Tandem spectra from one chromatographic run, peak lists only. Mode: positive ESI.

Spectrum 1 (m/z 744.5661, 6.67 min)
strong (>30%): 603.5335 604.5372
medium (5-30%): 109.0747 130.0614 184.0543 222.1175 265.2378 339.2808 484.3624 486.3759 601.5178 602.5221 605.5419 671.5260 672.5280 741.4421
weak (<5%): 308.2845 659.5269

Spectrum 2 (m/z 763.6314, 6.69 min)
strong (>30%): 184.0540 498.3758 500.3914 763.6308
medium (5-30%): 185.0573 186.0588 236.1341 480.3655 482.3795 499.3777 501.3943 502.4021 575.5019 576.5060 760.6042 761.6118
weak (<5%): 481.3687 673.5346

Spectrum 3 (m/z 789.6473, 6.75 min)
strong (>30%): 184.0540
medium (5-30%): 185.0573 186.0583 498.3772 526.4080 699.5483 786.6005 789.6458
weak (<5%): 86.0674 124.9749 236.1343 480.3642 508.3992 527.4123 528.4148 698.5433 785.5955 787.6072

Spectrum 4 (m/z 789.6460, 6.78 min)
strong (>30%): 184.0540
medium (5-30%): 185.0572 186.0583 498.3753 526.4078 786.5999 789.6467
weak (<5%): 86.0673 124.9748 236.1335 480.3665 508.3990 527.4109 698.5413 699.5477 700.5510 785.5955 787.6014

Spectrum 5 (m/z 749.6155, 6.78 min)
strong (>30%): 130.0622 484.3593 486.3747 749.6138
medium (5-30%): 84.0514 184.0553 222.1178 236.1342 460.3936 485.3637 487.3774 488.3896 498.3749 605.5425 702.6019 746.5946 746.6234 747.5867

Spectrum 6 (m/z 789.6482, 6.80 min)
strong (>30%): 184.0541
medium (5-30%): 185.0575 186.0587 498.3747 526.4078 786.6002 789.6468
weak (<5%): 124.9754 236.1329 480.3642 499.3781 508.4004 527.4103 698.5406 699.5504 700.5587 785.5933 787.6087

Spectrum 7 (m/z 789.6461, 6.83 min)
strong (>30%): 184.0539
medium (5-30%): 185.0573 186.0586 498.3758 526.4080 786.6009 789.6443
weak (<5%): 124.9751 236.1344 480.3633 499.3844 527.4101 698.5439 699.5486 700.5568 703.5151 785.5922 787.6118

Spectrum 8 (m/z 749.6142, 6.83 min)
strong (>30%): 130.0621 222.1171 484.3595 486.3750 746.5958 749.6151
medium (5-30%): 84.0506 102.0280 184.0535 440.3711 460.3897 463.2751 485.3610 487.3786 488.3907 605.5399 702.6030 747.5914

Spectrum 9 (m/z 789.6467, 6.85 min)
strong (>30%): 184.0540
medium (5-30%): 185.0570 186.0590 498.3761 526.4080 527.4121 699.5494 786.5972 789.6455
weak (<5%): 124.9755 236.1342 480.3644 499.3781 698.5455 700.5586 703.5187 785.5923 787.6068

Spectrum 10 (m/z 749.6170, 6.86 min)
strong (>30%): 130.0618 484.3614 486.3754 746.6277 749.6127
medium (5-30%): 84.0511 222.1164 440.3630 460.3982 485.3615 487.3777 488.3910 489.3945 498.3755 605.5441 702.6000 732.5773 747.6255

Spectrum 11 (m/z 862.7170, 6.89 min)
strong (>30%): 844.7064 845.7116
medium (5-30%): 146.9587 184.0548 496.3532 584.4868 585.4908 623.5005 747.4976 806.5706 807.5739 846.7164 847.7204 860.7001 862.7097
weak (<5%): 575.4993 597.4847 780.5541

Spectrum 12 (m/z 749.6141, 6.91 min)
strong (>30%): 130.0621 484.3596 486.3742 749.6148
medium (5-30%): 84.0513 222.1181 460.3922 485.3597 487.3771 488.3902 498.3744 605.5404 659.5184 702.6021 732.5789 746.6287 747.5975 747.6345

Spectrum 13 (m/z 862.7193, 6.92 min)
strong (>30%): 844.7055 845.7096
medium (5-30%): 146.9583 496.3610 584.4893 585.4955 806.5709 807.5786 846.7175 847.7161 860.7013 862.7198
weak (<5%): 184.0529 236.1316 575.5009 747.5048 780.5615 859.6834

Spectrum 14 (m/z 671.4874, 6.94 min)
strong (>30%): 671.4869
medium (5-30%): 329.2829 335.2130 575.5048 576.5089 669.4648
weak (<5%): 121.0751 154.9887 239.2193 263.2252 313.2610 336.2148 337.2645 359.0239 391.2379 531.3619 556.1747 577.5220

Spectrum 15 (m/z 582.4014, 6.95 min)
strong (>30%): 582.4012
weak (<5%): 86.0668 115.0854 123.0916 173.1343 184.0603 227.0732 231.1774 281.2836 282.2639 299.2949 311.1567 429.2720 487.3099 537.5381 579.3298 579.4279 580.6190

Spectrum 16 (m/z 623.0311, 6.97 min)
strong (>30%): 477.9858 540.0057 623.0315
medium (5-30%): 125.9671 289.9328 331.9415 333.9396 351.9508 393.9661 413.9693 415.9675 455.9843 457.9754 475.9888 541.0095 558.0135
weak (<5%): 291.9261 478.9815

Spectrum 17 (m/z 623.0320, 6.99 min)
strong (>30%): 540.0036 623.0300
medium (5-30%): 269.9214 287.9374 331.9438 351.9503 353.9449 393.9631 413.9678 415.9653 455.9836 457.9785 475.9912 477.9844 541.0037 558.0147
weak (<5%): 371.9635 478.9787

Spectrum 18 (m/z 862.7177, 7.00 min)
strong (>30%): 844.7061 845.7104
medium (5-30%): 146.9586 184.0546 496.3636 584.4910 585.4879 747.4957 806.5718 807.5825 846.7146 847.7269 860.7060 862.7134
weak (<5%): 575.4977 597.4852 624.5056 845.6021

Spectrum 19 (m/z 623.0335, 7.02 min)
strong (>30%): 540.0039 623.0303
medium (5-30%): 331.9438 393.9611 413.9687 415.9676 455.9849 475.9927 477.9875 478.9818 541.0015 558.0169
weak (<5%): 274.9193 289.9280 290.9120 309.9442 351.9497

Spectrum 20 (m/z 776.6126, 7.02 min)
strong (>30%): 146.9589 597.4857 721.4822 758.5969 759.5975
medium (5-30%): 184.0539 236.1331 496.3601 498.3741 514.4061 515.4125 575.5027 598.4890 722.4844 760.6052 773.6146
weak (<5%): 480.3631 499.3874

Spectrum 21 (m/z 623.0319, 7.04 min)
strong (>30%): 477.9850 540.0055 558.0142 623.0316
medium (5-30%): 125.9686 289.9304 291.9277 331.9429 351.9499 353.9446 393.9663 395.9598 413.9725 415.9651 455.9810 457.9792 475.9906 541.0072

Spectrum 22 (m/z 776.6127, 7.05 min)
strong (>30%): 146.9583 597.4847 721.4775 758.5968 759.5968
medium (5-30%): 184.0543 207.9810 236.1352 496.3604 497.3624 498.3762 499.3804 514.4052 575.5015 598.4886 722.4894 760.6031
weak (<5%): 480.3556

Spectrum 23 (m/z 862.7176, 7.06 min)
strong (>30%): 844.7073 845.7092
medium (5-30%): 184.0546 496.3586 584.4880 623.5023 806.5651 807.5664 846.7130 847.7223 860.6993
weak (<5%): 365.0958 575.4982 585.4922 747.5071 748.4975 859.6107 859.6869

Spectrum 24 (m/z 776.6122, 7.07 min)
strong (>30%): 146.9598 597.4840 721.4783 758.5953 759.5987
medium (5-30%): 184.0537 236.1351 480.3674 496.3614 497.3618 498.3790 499.3798 514.4056 575.5014 576.5068 598.4904 722.4842 760.6025

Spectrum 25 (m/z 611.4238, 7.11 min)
strong (>30%): 611.4236
medium (5-30%): 115.0859 173.1340
weak (<5%): 97.0728 123.0150 231.1794 282.2722 299.2964 309.1183 310.2998 339.1288 365.2297 367.1742 561.3934 565.5652 608.4371 609.3372 609.4967

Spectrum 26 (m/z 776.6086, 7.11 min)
strong (>30%): 146.9593 498.3742 597.4839 758.5956 759.5993
medium (5-30%): 184.0541 236.1332 276.2527 496.3600 499.3775 514.4098 530.4890 575.5032 598.4871 721.4800 722.4834 760.6039 774.5885

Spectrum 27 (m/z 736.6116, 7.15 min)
strong (>30%): 474.3751 736.6115
medium (5-30%): 236.1343 456.3642 475.3792 498.3755 500.3922 635.4635
weak (<5%): 144.0767 457.3678 476.3821 480.3652 499.3794 501.3932 575.5039 576.5090 597.4841 636.4694

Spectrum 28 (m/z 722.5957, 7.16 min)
strong (>30%): 460.3588 722.5948
medium (5-30%): 84.0517 130.0617 222.1171 461.3618 484.3584 485.3624 578.5204 599.4990 621.4860 622.4880 623.4980 676.5933 719.4652
weak (<5%): 102.0273 236.1345 600.5127

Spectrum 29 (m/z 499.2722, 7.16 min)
strong (>30%): 499.2705
medium (5-30%): 236.1352 237.1387 408.4120 409.4150 479.4913 496.5111 497.3770
weak (<5%): 123.0192 137.1105 144.0765 176.0453 237.1004 255.2174 283.2513 480.4930 481.3738 497.5264

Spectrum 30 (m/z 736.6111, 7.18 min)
strong (>30%): 474.3754 736.6107
medium (5-30%): 236.1341 456.3633 475.3787 498.3749 500.3902 575.5021 635.4636
weak (<5%): 144.0795 476.3825 480.3644 482.3805 499.3786 501.3954 576.5026 619.4697 636.4665

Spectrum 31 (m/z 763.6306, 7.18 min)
strong (>30%): 184.0538 498.3755 500.3907 760.6071 763.6308
medium (5-30%): 185.0570 186.0586 236.1338 480.3656 482.3812 499.3784 501.3937 502.4028 575.5040 576.5064 577.5165 673.5385 761.6116

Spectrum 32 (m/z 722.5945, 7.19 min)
strong (>30%): 460.3593 722.5950
medium (5-30%): 84.0510 130.0621 222.1169 461.3624 484.3590 485.3645 578.5234 599.5026 600.5048 621.4822 622.4908 676.5918
weak (<5%): 102.0285 120.9400 601.5180 719.4681

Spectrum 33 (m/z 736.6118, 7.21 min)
strong (>30%): 474.3754 736.6111
medium (5-30%): 236.1336 456.3651 475.3781 498.3743 500.3909 575.5021 635.4651
weak (<5%): 144.0788 237.1378 476.3817 480.3663 482.3809 499.3767 501.3920 577.5169 621.4829

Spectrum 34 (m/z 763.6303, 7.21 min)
strong (>30%): 184.0536 498.3762 500.3908 760.6082 763.6292
medium (5-30%): 185.0573 236.1340 480.3653 482.3796 499.3812 501.3938 502.4069 575.5030 576.5063 577.5131 673.5409 674.5388 761.6128

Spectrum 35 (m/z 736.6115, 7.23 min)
strong (>30%): 474.3749 736.6107
medium (5-30%): 236.1341 456.3639 475.3778 498.3762 500.3914 575.5017
weak (<5%): 144.0787 476.3858 480.3628 482.3786 499.3773 501.3973 576.5041 577.5142 619.4698 635.4640

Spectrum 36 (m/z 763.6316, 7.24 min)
strong (>30%): 184.0540 498.3757 500.3901 575.5029 760.6090 763.6304
medium (5-30%): 185.0574 186.0574 236.1332 480.3654 482.3803 499.3787 501.3964 502.4014 576.5045 577.5162 673.5399 761.6162

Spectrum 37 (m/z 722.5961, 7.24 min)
strong (>30%): 460.3584 722.5958
medium (5-30%): 84.0507 102.0280 120.9406 130.0624 222.1162 236.1349 461.3618 484.3603 578.5194 599.5033 601.5125 621.4833 622.4887 623.5012 676.5900 719.4565

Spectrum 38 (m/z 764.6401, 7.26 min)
strong (>30%): 500.3919 762.6262 764.6411
medium (5-30%): 236.1339 482.3811 498.3763 499.3776 501.3949 576.5049 761.6136
weak (<5%): 144.0792 163.9883 184.0536 480.3630 502.4001 575.5013 577.5162 674.5450

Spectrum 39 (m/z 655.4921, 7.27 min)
strong (>30%): 303.2197 653.4759 655.4909
medium (5-30%): 179.1224 181.0643 275.2237 282.2658 319.2143 337.2624 338.2687 359.2534 373.2316 619.1514 653.3900
weak (<5%): 173.1323 301.2049 304.2239 377.2604

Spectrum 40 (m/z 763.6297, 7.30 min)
strong (>30%): 184.0543 236.1347 498.3758 500.3914 760.6115 763.6313
medium (5-30%): 185.0574 480.3657 482.3791 499.3790 501.3938 502.4039 575.4998 576.5056 577.5143 673.5405 674.5399 761.6144

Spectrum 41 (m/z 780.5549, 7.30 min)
strong (>30%): 184.0539
weak (<5%): 86.0677 124.9749 146.9591 185.0567 207.9806 355.0608 356.0613 575.5022 576.5065 597.4834 598.4894 697.5403 721.4803 722.4856 776.6442 777.6453 780.5523

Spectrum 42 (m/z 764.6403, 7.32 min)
strong (>30%): 500.3907 762.6262 764.6394
medium (5-30%): 236.1340 482.3792 498.3747 499.3801 501.3963 576.5048 761.6101
weak (<5%): 184.0533 480.3646 483.3873 502.3998 575.5019 577.5143 578.5168 674.5441

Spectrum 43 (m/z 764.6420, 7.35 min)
strong (>30%): 500.3913 762.6262 764.6395
medium (5-30%): 236.1337 480.3663 482.3802 498.3753 499.3799 501.3949 502.4011 576.5054 761.6151
weak (<5%): 144.0779 184.0548 481.3669 483.3826 577.5157 674.5421

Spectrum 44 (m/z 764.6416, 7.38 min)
strong (>30%): 500.3923 762.6260 764.6409
medium (5-30%): 236.1329 480.3666 482.3806 498.3749 499.3790 501.3929 502.4029 576.5047 577.5158 761.6165
weak (<5%): 163.9867 184.0530 237.1364 575.5011 674.5428

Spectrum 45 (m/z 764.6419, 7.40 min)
strong (>30%): 500.3907 762.6268 764.6404
medium (5-30%): 236.1338 482.3812 498.3738 499.3782 501.3951 576.5043 674.5438 761.6130
weak (<5%): 184.0540 480.3650 502.4051 503.4081 575.5012 577.5117 603.5319

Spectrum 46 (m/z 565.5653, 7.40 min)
strong (>30%): 282.2670 310.2996
medium (5-30%): 281.2843 283.2702 299.2942 309.3169 311.3025 327.3270 565.5692
weak (<5%): 191.0097 279.1024 300.3014 307.1392 312.3059 328.3265 365.0998 563.3138 563.3679

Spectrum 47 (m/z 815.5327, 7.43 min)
strong (>30%): 815.5311
medium (5-30%): 535.2874 536.2894 639.4958
weak (<5%): 184.0516 337.2665 338.2722 359.2530 473.2860 491.2889 507.2955 599.4986 600.5086 640.4995 681.5118 724.5579 725.5702 760.6105

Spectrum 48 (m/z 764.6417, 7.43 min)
strong (>30%): 500.3909 762.6259 764.6404
medium (5-30%): 236.1338 480.3627 482.3787 498.3755 499.3776 501.3930 502.4023 674.5428 761.6144
weak (<5%): 184.0543 237.1382 483.3795 575.5059 576.5079 577.5141

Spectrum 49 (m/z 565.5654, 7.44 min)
strong (>30%): 282.2672 310.2989
medium (5-30%): 281.2822 283.2697 299.2940 300.2952 309.3130 311.3026 327.3277 328.3302 565.5665
weak (<5%): 105.0448 184.9662 284.2712 365.1011 562.3860 563.2654 563.3713

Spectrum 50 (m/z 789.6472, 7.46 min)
strong (>30%): 184.0536 526.4083 789.6483
medium (5-30%): 185.0565 186.0598 236.1329 480.3676 498.3764 499.3787 508.3953 527.4131 528.4125 699.5558 700.5549 786.6155 787.6268
weak (<5%): 86.0674 144.0782

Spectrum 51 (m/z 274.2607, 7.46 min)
strong (>30%): 274.2616
medium (5-30%): 88.0467 102.0619 106.0591 254.2306 256.2509
weak (<5%): 91.0228 124.0625 124.0929 231.1057

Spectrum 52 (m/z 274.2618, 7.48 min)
strong (>30%): 274.2609
medium (5-30%): 106.0587 148.0649 230.2306 256.2509
weak (<5%): 70.0328 88.0448 123.0558 191.0634 204.0767 254.2311 257.2603

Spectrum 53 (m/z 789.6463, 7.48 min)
strong (>30%): 184.0536 526.4080 789.6461
medium (5-30%): 185.0573 186.0589 236.1335 480.3651 498.3766 499.3826 508.3969 527.4103 699.5541 700.5609 786.6119 787.6232
weak (<5%): 528.4191 712.5879 785.5935

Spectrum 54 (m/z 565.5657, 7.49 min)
strong (>30%): 282.2658 283.2712 310.3001
medium (5-30%): 209.0654 237.0962 281.2809 299.2925 309.3203 311.3012 327.3242 365.1021 563.3217 563.3716 565.5658
weak (<5%): 86.0663 184.9632 192.9895 328.3296

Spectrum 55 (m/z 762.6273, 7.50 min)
strong (>30%): 184.0537 500.3918 760.6096 762.6276
medium (5-30%): 185.0570 236.1336 480.3641 482.3811 498.3753 499.3800 501.3947 502.4032 575.5008 576.5057 673.5383 674.5431 759.5815
weak (<5%): 672.5233

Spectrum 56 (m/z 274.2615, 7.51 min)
strong (>30%): 274.2614
medium (5-30%): 88.0456 106.0600 148.0634 254.2332 256.2502
weak (<5%): 102.0644 107.0594 159.0957 191.0608

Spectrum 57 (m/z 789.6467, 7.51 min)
strong (>30%): 184.0539 526.4092 789.6466
medium (5-30%): 185.0575 186.0582 236.1353 480.3714 498.3786 499.3791 500.3838 508.4003 527.4133 528.4191 699.5539 700.5588 786.6207 787.6180
weak (<5%): 712.5894

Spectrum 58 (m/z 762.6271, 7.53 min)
strong (>30%): 184.0538 498.3770 500.3914 760.6107 762.6262
medium (5-30%): 185.0572 236.1341 482.3813 499.3806 501.3945 502.4048 575.5023 576.5033 577.5143 672.5275 673.5378 674.5447 759.5796

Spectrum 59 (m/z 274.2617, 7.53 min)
strong (>30%): 274.2604
medium (5-30%): 88.0462 106.0589 230.1254 256.2501
weak (<5%): 80.9123 186.0932 203.0734 230.2317 254.2308

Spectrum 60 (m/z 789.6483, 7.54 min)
strong (>30%): 184.0542 498.3752 526.4088 789.6468
medium (5-30%): 185.0568 186.0583 236.1345 480.3681 499.3797 508.3935 527.4114 528.4132 699.5527 700.5577 786.6194 787.6226
weak (<5%): 365.0975 701.5663

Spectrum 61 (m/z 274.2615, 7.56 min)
strong (>30%): 274.2607
medium (5-30%): 88.0488 106.0596 256.2509
weak (<5%): 70.0377 129.0453 191.0636 204.0730 204.1629 218.0915 231.1060 233.1148 257.2498

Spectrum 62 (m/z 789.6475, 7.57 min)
strong (>30%): 184.0543 526.4070 789.6465
medium (5-30%): 185.0568 186.0603 236.1316 498.3766 499.3848 508.3887 527.4103 528.4149 699.5539 700.5557 712.5888 786.6199 787.6271
weak (<5%): 480.3618 698.5423

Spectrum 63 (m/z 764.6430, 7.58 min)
strong (>30%): 500.3923 762.6267 764.6434
medium (5-30%): 236.1337 482.3795 498.3764 499.3799 501.3963 502.4064 674.5417 761.6157
weak (<5%): 144.0795 184.0549 480.3681 483.3870 575.5088 576.5024 577.5122

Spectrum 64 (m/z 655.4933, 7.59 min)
strong (>30%): 655.4908
medium (5-30%): 319.2151 375.2415
weak (<5%): 119.0594 123.0916 205.0614 282.2745 295.0957 317.1968 320.2204 337.2747 620.1552 652.4722 653.2919 653.3615 653.4252 653.4928

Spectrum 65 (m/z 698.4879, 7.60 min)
strong (>30%): 575.5022 597.4852 598.4871 599.5015 695.4665 696.4658 698.4865
medium (5-30%): 120.9412 173.1304 365.0968 432.3240 576.5105 577.5161 600.5134 601.5098 603.5316 695.5663 696.5730

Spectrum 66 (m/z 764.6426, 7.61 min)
strong (>30%): 500.3917 762.6272 764.6418
medium (5-30%): 236.1337 480.3674 482.3800 498.3755 499.3784 501.3953 502.4044 577.5104 674.5450 761.6149
weak (<5%): 237.1364 483.3839 503.4149 575.4985 576.5048

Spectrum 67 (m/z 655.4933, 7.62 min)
strong (>30%): 655.4920
medium (5-30%): 181.0613 319.2136 365.0936 375.2474
weak (<5%): 98.8912 123.0883 139.0518 175.0173 183.0420 277.1683 317.1969 318.1989 320.2163 337.2639 473.1448 653.3460 653.4871

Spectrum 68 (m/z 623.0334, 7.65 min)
strong (>30%): 540.0071 623.0323
medium (5-30%): 289.9353 290.9146 311.9398 331.9476 333.9398 351.9488 393.9604 413.9814 415.9649 455.9818 457.9694 475.9855 477.9890 558.0189 620.3683
weak (<5%): 559.0167

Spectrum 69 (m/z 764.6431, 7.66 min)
strong (>30%): 500.3920 762.6263 764.6422
medium (5-30%): 236.1343 482.3816 498.3745 499.3811 501.3947 502.4044 576.5031 674.5426 761.6147
weak (<5%): 144.0785 480.3630 503.4058 577.5205 675.5439 687.5754

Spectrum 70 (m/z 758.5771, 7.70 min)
strong (>30%): 184.0546
medium (5-30%): 185.0575 498.3752 500.3923 575.5020 601.5206 671.5278 673.5401 674.5413 758.5832
weak (<5%): 236.1345 480.3664 499.3773 576.5033 599.5032 603.5355 672.5228 686.5693

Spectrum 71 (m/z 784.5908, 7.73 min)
strong (>30%): 184.0540
medium (5-30%): 185.0573 313.2634 337.2642 526.4084 575.5009 697.5388 699.5564 784.5967
weak (<5%): 124.9754 186.0622 263.2226 314.2684 338.2673 576.5071 698.5433 700.5662 782.5766

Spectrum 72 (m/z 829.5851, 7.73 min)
strong (>30%): 313.2636 337.2635 575.5041
medium (5-30%): 95.0580 239.2226 245.2139 263.2240 314.2675 338.2659 576.5065 673.5397 760.6062
weak (<5%): 132.0767 184.0526 339.2687 513.3048 577.5048 827.6245

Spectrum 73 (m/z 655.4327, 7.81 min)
strong (>30%): 460.2907 655.4340
medium (5-30%): 445.2637 446.2687 461.2972
weak (<5%): 184.9585 228.1336 255.1209 321.2295 365.1096 417.2310 443.2869 462.2954 478.3000 495.2674 551.3369 653.3144 653.4727

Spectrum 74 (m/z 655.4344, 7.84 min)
strong (>30%): 445.2630 460.2929 461.2937 495.2589 655.4366
medium (5-30%): 184.9610 281.0879 321.2295 332.0457 337.2647 339.1256 365.1047 439.1975 446.2676 551.3233 653.3170 653.3628 653.4659

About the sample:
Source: Cortinarius croceus
Mass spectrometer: impact HD
Setting: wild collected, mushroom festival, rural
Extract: methanol
Material: mushroom fruiting body tissue
Dataset: Mount Pisgah Mushrooms 2019 Samples
Accession: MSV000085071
